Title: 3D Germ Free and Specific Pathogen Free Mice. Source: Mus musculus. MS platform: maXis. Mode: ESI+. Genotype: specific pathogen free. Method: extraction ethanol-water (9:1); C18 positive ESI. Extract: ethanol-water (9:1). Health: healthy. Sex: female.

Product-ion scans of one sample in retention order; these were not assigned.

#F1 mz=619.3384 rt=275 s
m/z  intensidade
600.3323  24
588.1165  12
532.2133  15
528.0894  12
487.9570  16
390.1754  15
385.9580  13
369.0540  14
365.9977  14
364.1367  15
326.9980  12
317.1946  16
308.9364  12
300.0326  15
258.1143  12
257.9515  15
187.1056  13
185.1314  14
185.0827  12
184.0720  100
174.8805  14
155.1159  20
140.0659  12
125.0025  12
112.0380  13
109.1013  15
104.1053  36
89.0613  14

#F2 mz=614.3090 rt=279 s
m/z  intensidade
598.3014  11
582.3324  10
562.2736  12
553.2178  12
518.9473  14
511.0484  11
503.0675  11
468.1046  11
468.0573  12
458.7545  12
419.9884  12
417.1985  11
387.1655  12
368.0312  11
351.0110  15
339.2311  11
326.1608  10
297.0341  12
268.1354  11
255.0860  10
243.9647  13
227.2197  11
185.0754  19
184.0735  100
163.0251  13
157.0977  13
104.1081  24
54.0722  13

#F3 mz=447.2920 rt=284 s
m/z  intensidade
447.2898  100
424.2109  12
386.9697  12
383.2288  10
355.1343  11
344.8409  15
341.1815  11
338.0164  11
314.8549  20
295.0126  17
281.1601  18
277.1117  14
267.0882  17
263.9882  13
258.8939  13
226.1093  13
222.0150  13
213.0209  14
197.8964  14
192.0042  14
179.0717  12
177.0769  15
162.9844  13
158.1008  13
147.1208  13
139.0091  13
124.0840  13
79.0546  14

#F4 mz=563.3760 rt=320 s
m/z  intensidade
563.3796  100
507.2224  12
506.5645  15
480.1720  13
467.5112  14
412.2758  13
370.9044  12
333.9540  15
326.9690  11
323.1986  14
319.1268  13
315.0420  13
304.8480  13
298.0730  11
261.0800  12
258.1014  12
255.0415  19
222.9283  15
199.1457  18
197.0278  12
184.0750  50
161.1246  13
155.0094  15
131.0024  12
107.0554  11
106.0643  13
93.0711  12
86.0979  15

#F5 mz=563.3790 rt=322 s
m/z  intensidade
563.3780  100
560.2888  11
524.2639  11
517.1469  10
500.3073  10
472.8953  10
440.8466  10
406.1479  9
374.1044  10
351.2123  13
331.9303  10
322.9166  9
293.2096  12
290.1203  10
287.1248  9
262.0350  9
253.9889  10
250.1732  16
245.9996  11
234.0210  10
230.1478  11
184.0755  9
181.1501  11
136.9103  11
120.0542  9
109.0785  11
104.1223  9
104.1062  13

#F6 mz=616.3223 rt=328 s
m/z  intensidade
616.3237  18
613.2682  14
562.9896  12
517.1641  12
500.1063  11
499.1022  12
492.2734  16
429.1010  13
427.0076  11
401.1589  13
375.0771  12
359.2466  11
338.9745  11
320.2140  13
320.1073  14
269.0930  13
267.2115  11
258.1065  16
190.1302  12
184.0719  100
175.1458  11
169.9912  11
155.0636  11
140.0704  11
104.1241  12
104.1071  23
104.0856  12
53.9582  14

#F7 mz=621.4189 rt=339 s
m/z  intensidade
621.4167  100
615.4362  13
602.3353  15
563.2227  22
537.0159  12
530.9022  11
508.1494  13
462.2437  13
445.2730  15
381.2003  14
372.1765  11
360.2663  17
355.1270  12
342.1002  11
327.9726  11
317.7079  14
312.9602  11
284.1178  13
279.9981  11
279.1971  13
213.9940  12
207.9969  12
184.0758  11
142.9482  11
131.0865  14
129.1049  15
129.0553  12
117.0758  11

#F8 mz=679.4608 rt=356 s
m/z  intensidade
679.4601  100
660.2466  9
598.0402  10
501.1788  9
476.1859  9
450.2660  8
425.1616  12
390.1910  10
383.2134  10
366.1649  9
354.0116  10
353.1556  10
323.1129  11
319.1091  9
303.1497  11
301.1042  11
300.1705  9
294.2382  8
290.9502  14
287.9875  8
286.9865  9
274.1384  10
270.1051  10
268.0410  11
233.1944  12
184.0709  27
136.0765  10
117.0930  9

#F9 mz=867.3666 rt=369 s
m/z  intensidade
792.9780  10
719.0922  10
715.2328  11
614.3963  10
549.5486  10
547.0026  13
457.2634  13
455.1642  35
455.0490  11
454.1724  67
453.2478  10
453.2392  11
453.1698  100
452.9863  16
452.4111  14
450.2531  11
448.2434  12
440.9796  13
438.1944  13
431.2327  11
401.1950  10
335.0045  10
323.1591  12
305.1985  13
295.0843  11
233.0759  10
196.9273  10
184.0773  15

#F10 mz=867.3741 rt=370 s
m/z  intensidade
850.4818  10
782.0444  6
703.2791  6
703.0366  7
672.4122  7
525.0964  6
498.0948  6
466.2052  6
457.2558  12
455.2295  7
455.1683  27
454.1696  18
453.2414  6
453.1656  100
452.8086  7
452.4829  6
448.2475  9
441.2592  6
438.2142  8
437.1977  16
413.2245  7
413.1963  6
413.1499  7
251.2808  6
215.1791  6
184.0763  9
140.0611  6
119.0867  6

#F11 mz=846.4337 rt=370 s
m/z  intensidade
753.3160  5
629.1621  5
589.3824  5
551.7362  5
486.7540  6
479.1486  5
468.9820  7
454.1716  6
438.2004  7
437.1923  100
435.2724  10
434.2542  7
433.2560  15
432.2464  5
430.2466  5
429.2220  6
420.9256  6
416.2170  18
415.2098  32
312.0675  7
281.1352  7
232.8179  5
184.0747  10
147.0605  5
135.0806  7
120.0932  6
119.0850  20
104.1050  7

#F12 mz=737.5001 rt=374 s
m/z  intensidade
737.5000  100
735.4254  8
653.2716  9
610.9958  8
573.1710  8
565.6763  9
461.1497  11
437.1917  13
429.2491  8
427.1964  9
427.1389  9
424.2024  9
423.1895  10
400.2197  8
371.0838  8
369.1908  8
367.1921  9
363.1580  8
355.1640  9
336.8805  9
276.0287  13
271.0497  11
266.0170  10
240.0617  10
184.1032  11
184.0753  14
183.0085  9
160.8797  9

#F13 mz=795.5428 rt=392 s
m/z  intensidade
795.5424  100
792.6035  11
760.4282  12
738.3620  13
709.6091  12
614.3671  23
590.3082  18
587.8270  14
566.1737  13
560.3943  16
487.2325  13
473.2062  12
457.2527  14
441.3222  13
441.1927  11
393.2597  17
385.2743  13
382.2101  11
338.1227  13
337.2752  11
304.1542  12
266.1438  13
203.0074  12
199.0924  13
184.0691  48
153.0726  14
131.0820  16
104.1040  13

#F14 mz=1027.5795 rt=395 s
m/z  intensidade
593.3336  15
592.3704  12
592.3285  22
591.3300  34
590.3837  11
590.3209  47
548.2786  17
542.3156  15
528.3034  17
527.2941  25
526.2944  100
522.3395  14
521.3464  15
520.3386  22
508.2900  19
505.3004  11
503.2964  27
502.2890  59
484.2789  22
465.2399  22
459.2680  11
394.2455  12
385.2739  19
362.2779  16
361.2740  22
288.2336  13
142.0323  11
104.1054  29

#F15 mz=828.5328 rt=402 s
m/z  intensidade
795.4772  7
774.0386  6
755.0324  6
739.3618  5
530.3071  6
520.3372  9
519.4124  7
519.3237  38
518.4104  6
518.3235  100
478.2922  6
460.2647  7
459.3094  6
459.2479  22
413.2249  6
391.2520  6
337.2716  5
333.7434  6
313.2750  16
308.2903  5
206.0635  8
186.0765  6
185.0718  5
184.0732  37
168.8220  8
154.9401  6
146.9840  12
140.0800  6

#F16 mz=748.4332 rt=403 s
m/z  intensidade
748.4357  16
746.4251  12
731.4460  7
730.4429  5
692.3535  6
551.0317  6
508.3377  7
506.7299  7
439.2366  6
409.1375  6
391.2754  6
391.2417  16
385.2928  6
385.2312  6
355.1757  6
351.2008  7
339.2859  6
332.1727  5
232.1210  6
185.0809  15
184.1211  6
184.0735  100
154.0974  5
146.9874  5
104.1060  5
86.0997  6
83.0488  6
74.0686  7

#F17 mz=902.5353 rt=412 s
m/z  intensidade
902.5307  19
900.5110  30
886.5544  6
881.4778  6
866.5256  6
865.8079  6
851.4905  6
847.4234  6
815.4755  6
792.3788  7
781.3383  5
617.1782  6
570.7704  6
544.3556  9
518.3240  12
497.3629  6
496.3404  5
482.2341  6
464.3099  8
459.2353  5
423.3024  8
313.2708  10
290.2993  7
242.1948  6
185.0767  6
184.0736  100
140.0681  6
125.0024  7

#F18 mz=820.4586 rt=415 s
m/z  intensidade
818.4330  7
769.3724  7
730.4254  8
704.4108  11
676.4654  6
674.4050  9
654.3351  6
647.4076  6
632.2998  6
597.4086  7
557.2603  8
545.3445  6
538.3206  9
496.3356  8
481.3084  8
457.2401  6
377.6730  8
352.1591  7
340.2971  7
249.1052  6
203.0414  6
186.0736  7
185.1000  9
185.0817  6
184.1185  7
184.0744  100
124.9225  8
110.0585  7

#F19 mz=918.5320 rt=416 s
m/z  intensidade
918.5320  52
916.5162  42
915.5277  13
904.5441  11
900.5115  27
898.4975  15
865.5045  13
857.4214  13
839.4343  13
739.4318  18
733.4651  16
602.3403  12
544.4167  19
544.3388  31
520.3111  12
496.3335  11
486.2588  14
480.3076  30
463.3014  23
462.3292  15
438.2974  30
370.1391  12
339.2927  15
329.0499  12
184.0734  100
163.1165  12
142.0277  13
104.1060  35

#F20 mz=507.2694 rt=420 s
m/z  intensidade
507.2670  25
505.2946  12
489.2506  11
433.1793  11
415.2196  12
354.2734  11
339.2866  21
338.3017  15
335.1865  12
331.2169  12
330.1000  10
319.2120  10
309.6633  10
265.0326  15
219.2337  11
195.0054  46
184.0731  100
176.9903  19
141.0675  14
140.0697  15
138.9998  12
135.1228  14
125.1358  14
123.1117  11
104.1059  34
98.9866  11
97.1027  11
85.0992  11

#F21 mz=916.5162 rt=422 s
m/z  intensidade
916.5179  24
914.5066  11
913.5646  8
912.5440  7
900.5472  10
900.4963  8
899.5300  6
898.5062  7
883.5114  6
882.5053  6
880.4972  9
857.4349  7
683.5040  5
659.5058  6
659.3680  11
618.2505  6
605.3930  6
570.3530  8
544.3338  7
492.2119  6
480.3329  6
478.3210  10
445.3315  6
365.2067  7
339.3019  6
185.0777  23
184.0732  100
104.1100  13

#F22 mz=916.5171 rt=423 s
m/z  intensidade
916.5192  28
914.4991  9
900.5206  5
898.5109  10
880.4930  6
857.4202  4
856.3731  4
788.5178  5
718.4396  5
704.4057  4
702.4157  4
688.3998  4
680.3898  4
602.3406  10
587.8605  6
577.7353  5
491.1763  4
445.2312  5
420.3470  4
339.3007  8
292.1110  5
263.0881  4
263.0429  5
185.0827  11
184.1117  4
184.0741  100
104.1108  5
86.0997  5

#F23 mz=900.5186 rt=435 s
m/z  intensidade
900.5142  21
898.5098  12
886.5432  7
884.5262  7
882.4991  6
880.4829  4
866.5018  7
757.4425  4
739.4443  5
724.3792  5
612.9781  5
603.3478  6
564.2972  4
556.7390  4
496.3348  6
478.3278  5
394.9248  4
363.1848  5
342.3060  6
337.2713  5
222.0891  5
187.1109  4
187.0810  4
185.0757  9
184.0739  100
142.0276  4

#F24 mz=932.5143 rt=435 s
m/z  intensidade
932.5115  13
930.5616  18
930.5206  9
928.5288  9
916.5040  9
915.5601  7
911.5422  8
759.4297  7
731.4970  8
725.3639  8
702.2831  9
699.4151  10
655.5504  7
617.3646  11
617.3315  8
616.3525  16
599.8496  8
580.3563  11
575.4105  8
574.3714  9
557.2970  9
457.3545  7
435.2420  8
339.2911  12
303.7555  9
279.1239  8
184.0729  100
183.8918  8

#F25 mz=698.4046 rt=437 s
m/z  intensidade
698.3966  8
659.4701  7
641.3390  10
640.3307  14
639.3254  18
528.1665  7
524.3998  7
522.2670  8
519.3890  8
515.3337  29
439.3489  7
394.2930  13
350.2311  15
349.2327  11
341.2971  10
248.1302  7
246.1147  8
225.0434  8
217.0903  8
205.1199  7
186.0790  8
185.0770  11
184.0735  100
163.0783  9
146.9848  8
98.9844  9
87.0986  7
86.0965  9

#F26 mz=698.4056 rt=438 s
m/z  intensidade
698.3998  17
696.3058  12
641.3261  11
639.3276  49
556.3727  11
536.4350  12
517.3586  12
517.3110  12
516.3380  17
516.2647  11
515.3392  26
500.3152  10
478.3333  11
463.3464  11
394.1269  12
373.2284  11
350.2405  25
349.6933  12
349.2346  44
342.3127  14
211.9226  12
204.0990  10
192.1060  14
186.0735  11
185.0813  16
184.0735  100
175.1168  13
123.9334  13

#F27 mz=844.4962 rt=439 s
m/z  intensidade
844.4904  27
829.4789  8
826.4849  9
825.4659  9
824.4838  7
790.5450  9
729.4224  8
581.5062  8
548.3517  11
547.3616  9
546.3653  13
521.3317  8
518.3241  9
487.2719  10
479.3338  8
443.2869  8
341.2990  18
313.2751  18
266.2864  8
235.1380  7
186.0882  7
185.0743  8
184.0733  100
181.9561  7
163.0707  9
146.9843  9
118.8721  7
86.0974  7

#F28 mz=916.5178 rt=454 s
m/z  intensidade
916.5303  19
916.5230  9
914.5284  10
913.5576  9
912.5577  11
900.5355  6
896.5694  5
877.5410  6
860.4713  6
857.4530  6
853.4277  5
844.3257  5
778.4694  5
745.6126  5
716.4407  6
685.4341  9
658.3737  5
598.3322  7
489.2224  5
419.1783  5
317.2122  5
305.0949  5
219.0632  5
185.0758  10
184.0746  100
169.1037  5
167.0652  5
110.0522  5

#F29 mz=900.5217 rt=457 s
m/z  intensidade
900.5236  29
898.5001  10
896.5643  7
884.5515  9
880.5173  6
867.5123  4
866.5109  6
841.4532  8
837.4893  6
798.4275  4
725.4603  6
711.4586  5
706.4357  6
632.3833  5
582.3698  6
496.3415  7
478.3506  4
435.2714  6
390.2775  4
349.1440  4
341.3002  8
295.1255  4
185.0778  12
184.0738  100
183.9540  5
159.0271  5
110.0668  6
95.9213  5

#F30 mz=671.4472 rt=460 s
m/z  intensidade
489.3631  4
466.2529  4
465.2347  4
349.2284  5
348.2240  31
347.2197  100
345.2327  4
184.0733  21
